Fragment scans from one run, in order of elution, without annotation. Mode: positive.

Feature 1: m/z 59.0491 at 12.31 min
{"peaks": {"59.0598": 10000, "59.0484": 3354, "59.3796": 267, "59.1009": 254, "59.2508": 165}}

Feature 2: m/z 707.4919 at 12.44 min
{"peaks": {"551.3293": 10000, "607.3890": 8535, "495.2640": 5469, "663.4561": 4700, "361.1974": 4370, "228.1033": 3215, "264.8613": 3008, "216.9077": 2854, "57.0689": 2678, "608.3833": 2510, "663.5076": 2471, "121.0976": 2444, "226.9494": 2368, "98.1059": 2231, "376.2363": 2201, "178.1301": 2135, "133.0846": 2032, "586.8906": 2024, "664.4564": 1995, "692.6702": 1965, "460.2758": 1946, "365.1299": 1844}}

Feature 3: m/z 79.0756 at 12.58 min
{"peaks": {"53.0384": 10000, "51.0229": 5347, "77.0388": 4419, "66.0461": 2585, "65.0388": 2406, "55.0551": 1322, "56.6203": 736, "52.0261": 702, "54.0427": 535}}

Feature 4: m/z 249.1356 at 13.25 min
{"peaks": {"207.1259": 10000, "249.1344": 4626, "208.1295": 2822, "165.1131": 1830, "166.1117": 1685, "121.0751": 1367, "210.1475": 1026, "190.1192": 1012, "99.0797": 985, "232.1170": 777, "231.1233": 729, "193.0957": 720, "59.0595": 674, "233.1423": 665, "124.0861": 637, "125.0803": 580, "166.0842": 510, "207.1046": 484, "164.1235": 392, "129.9780": 370, "191.1155": 314, "190.0987": 286}}

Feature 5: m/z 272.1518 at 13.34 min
{"peaks": {"272.1507": 10000, "230.1381": 1292, "231.1223": 828, "255.1313": 606, "189.1111": 603, "215.1286": 602, "213.1097": 522, "149.0687": 485, "123.0922": 446, "232.0299": 442, "232.1408": 417, "151.0696": 412, "148.0829": 397, "124.0832": 369, "191.1177": 362, "107.0627": 360, "190.0985": 310, "232.1058": 295, "191.0993": 260, "231.0296": 239, "178.1092": 237, "125.0876": 231}}

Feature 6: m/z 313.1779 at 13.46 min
{"peaks": {"313.1768": 10000, "271.1670": 2515, "272.1660": 2321, "230.1414": 1172, "254.1363": 1102, "124.0854": 866, "297.1924": 572, "159.1149": 562, "256.1502": 508, "104.0086": 502, "190.0706": 468, "207.1091": 446, "256.1185": 434, "88.0454": 424, "232.1128": 379, "149.0787": 362, "190.0926": 307, "273.1913": 294, "190.1314": 289, "191.1263": 270, "272.3342": 228, "177.1149": 227}}

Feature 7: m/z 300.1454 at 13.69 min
{"peaks": {"300.1457": 10000, "242.1422": 732, "265.1617": 522, "77.0377": 460, "283.1747": 459, "179.1164": 433, "175.1484": 421, "243.0782": 418, "260.0269": 399, "256.1337": 392, "230.1385": 386, "157.0963": 367, "188.1200": 334, "106.0635": 313, "216.0763": 307, "258.1313": 298, "259.1557": 281, "284.1436": 224, "245.1408": 222, "216.1242": 190, "243.1416": 140, "285.1490": 138}}

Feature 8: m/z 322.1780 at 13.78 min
{"peaks": {"322.1758": 10000, "282.1465": 937, "283.1489": 920, "289.1591": 847, "305.1591": 627, "73.0277": 613, "157.0758": 564, "298.1935": 555, "294.1729": 352, "201.1147": 309, "184.0779": 293, "282.0513": 289, "223.9819": 282, "262.1284": 247, "283.1157": 243, "280.7501": 187, "242.1388": 164, "223.1703": 121, "224.1339": 77, "188.1132": 72, "307.1508": 65}}

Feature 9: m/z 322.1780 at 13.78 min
{"peaks": {"322.1747": 10000, "240.1239": 7495, "199.0985": 3713, "281.1500": 3582, "254.1386": 3206, "186.1057": 2439, "249.1949": 2252, "266.1179": 2029, "241.1551": 1997, "203.1468": 1636, "202.1007": 1516, "201.1038": 1490, "211.0964": 1370, "305.2628": 1364, "234.0913": 1262, "241.1248": 1121, "160.0874": 1060, "109.0751": 1022, "157.0764": 984, "174.1007": 938, "215.1277": 917, "225.0850": 882}}

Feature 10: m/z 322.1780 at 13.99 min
{"peaks": {"322.1777": 10000, "265.1114": 1049, "296.1877": 967, "295.1520": 747, "240.1221": 742, "284.0501": 567, "259.2421": 555, "286.1046": 555, "124.0835": 534, "183.1180": 509, "277.0854": 437, "201.1140": 413, "282.0463": 398, "241.1425": 368, "266.1256": 351, "305.1893": 346, "282.1485": 336, "239.9247": 325, "288.2009": 263, "203.1146": 147, "255.7990": 145, "284.0017": 142}}

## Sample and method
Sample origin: Mus musculus
Study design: Metabolite profiles of mouse gastric antrum and corpus tissue are compared with their isolated glands. The design supports comparing antrum with corpus, and each tissue with its isolated glands.
Method: lipidomics CSH positive MS/MS
Material: gastric corpus isolated glands
Project: Metabolomics Workbench ST000354 - GNPS - Metabolite comparison of mouse gastric tissue and glands
Tags: Metabolomics Workbench, ST000354
